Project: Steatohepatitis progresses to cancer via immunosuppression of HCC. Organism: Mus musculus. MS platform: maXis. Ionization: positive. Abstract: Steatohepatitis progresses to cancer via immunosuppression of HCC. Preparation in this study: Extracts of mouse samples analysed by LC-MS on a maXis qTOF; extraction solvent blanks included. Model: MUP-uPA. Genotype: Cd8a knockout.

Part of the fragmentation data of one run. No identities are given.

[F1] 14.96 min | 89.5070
|| m/z || Height ||
|| 77.997 || 14 ||
|| 86.005 || 7 ||
|| 87.004 || 100 ||
|| 88.005 || 4 ||

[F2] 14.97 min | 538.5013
|| m/z || Height ||
|| 141.994 || 10 ||
|| 150.974 || 7 ||
|| 267.866 || 7 ||
|| 308.911 || 10 ||
|| 325.000 || 8 ||
|| 331.166 || 9 ||
|| 335.076 || 7 ||
|| 337.155 || 7 ||
|| 339.389 || 7 ||
|| 342.939 || 11 ||
|| 359.228 || 7 ||
|| 368.345 || 9 ||
|| 400.354 || 7 ||
|| 404.484 || 10 ||
|| 454.928 || 12 ||
|| 463.085 || 9 ||
|| 471.408 || 7 ||
|| 482.468 || 8 ||
|| 484.294 || 7 ||
|| 491.121 || 9 ||
|| 493.039 || 10 ||
|| 495.390 || 9 ||
|| 498.490 || 11 ||
|| 499.134 || 7 ||
|| 500.990 || 7 ||
|| 501.019 || 12 ||
|| 507.213 || 7 ||
|| 507.500 || 13 ||
|| 510.004 || 100 ||
|| 510.503 || 17 ||
|| 517.133 || 8 ||
|| 519.002 || 40 ||
|| 519.092 || 8 ||
|| 528.004 || 9 ||
|| 530.526 || 9 ||
|| 531.023 || 10 ||

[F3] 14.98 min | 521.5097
|| m/z || Height ||
|| 93.068 || 12 ||
|| 213.003 || 12 ||
|| 238.013 || 22 ||
|| 335.171 || 28 ||
|| 336.174 || 27 ||
|| 338.844 || 16 ||
|| 354.905 || 15 ||
|| 355.192 || 12 ||
|| 357.245 || 13 ||
|| 365.237 || 11 ||
|| 382.437 || 12 ||
|| 404.360 || 12 ||
|| 444.275 || 13 ||
|| 454.310 || 13 ||
|| 459.144 || 16 ||
|| 473.883 || 12 ||
|| 480.286 || 13 ||
|| 480.485 || 14 ||
|| 480.853 || 19 ||
|| 483.044 || 16 ||
|| 484.950 || 13 ||
|| 486.151 || 12 ||
|| 489.479 || 21 ||
|| 498.497 || 59 ||
|| 498.981 || 22 ||
|| 499.124 || 27 ||
|| 499.687 || 14 ||
|| 500.987 || 22 ||
|| 501.130 || 14 ||
|| 507.499 || 87 ||
|| 508.002 || 28 ||
|| 509.527 || 12 ||
|| 510.007 || 100 ||
|| 511.003 || 19 ||
|| 511.505 || 12 ||
|| 519.016 || 47 ||

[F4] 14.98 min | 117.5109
|| m/z || Height ||
|| 74.939 || 37 ||
|| 85.946 || 39 ||
|| 87.007 || 69 ||
|| 92.947 || 71 ||
|| 93.017 || 40 ||
|| 98.018 || 100 ||
|| 99.950 || 76 ||
|| 100.931 || 35 ||
|| 103.018 || 42 ||
|| 108.963 || 40 ||
|| 110.951 || 27 ||
|| 112.978 || 32 ||
|| 114.036 || 52 ||
|| 115.954 || 29 ||

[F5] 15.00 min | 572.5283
|| m/z || Height ||
|| 115.949 || 15 ||
|| 131.003 || 30 ||
|| 133.962 || 15 ||
|| 167.027 || 12 ||
|| 188.006 || 23 ||
|| 310.339 || 15 ||
|| 337.206 || 19 ||
|| 339.709 || 13 ||
|| 343.177 || 20 ||
|| 346.993 || 14 ||
|| 363.444 || 13 ||
|| 379.835 || 21 ||
|| 393.845 || 15 ||
|| 442.492 || 17 ||
|| 451.479 || 15 ||
|| 472.905 || 12 ||
|| 502.808 || 12 ||
|| 507.051 || 17 ||
|| 511.577 || 14 ||
|| 523.210 || 17 ||
|| 523.835 || 12 ||
|| 526.020 || 17 ||
|| 526.515 || 100 ||
|| 527.003 || 51 ||
|| 534.379 || 14 ||
|| 535.516 || 13 ||
|| 539.500 || 44 ||
|| 540.009 || 27 ||
|| 540.494 || 32 ||
|| 541.499 || 16 ||
|| 543.504 || 53 ||
|| 544.007 || 13 ||
|| 545.966 || 14 ||
|| 546.232 || 14 ||
|| 565.966 || 33 ||
|| 572.527 || 16 ||

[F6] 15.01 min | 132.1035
|| m/z || Height ||
|| 78.997 || 5 ||
|| 80.001 || 5 ||
|| 80.993 || 6 ||
|| 81.010 || 6 ||
|| 84.013 || 5 ||
|| 86.096 || 100 ||
|| 87.099 || 16 ||
|| 88.006 || 5 ||
|| 89.946 || 5 ||
|| 90.906 || 13 ||
|| 90.947 || 26 ||
|| 92.952 || 8 ||
|| 95.986 || 5 ||
|| 98.022 || 4 ||
|| 98.967 || 4 ||
|| 99.004 || 7 ||
|| 99.021 || 5 ||
|| 100.943 || 5 ||
|| 106.013 || 6 ||
|| 106.993 || 6 ||
|| 108.961 || 7 ||
|| 110.017 || 8 ||
|| 110.996 || 5 ||
|| 112.028 || 11 ||
|| 113.963 || 55 ||
|| 116.069 || 4 ||
|| 121.968 || 5 ||
|| 132.104 || 13 ||
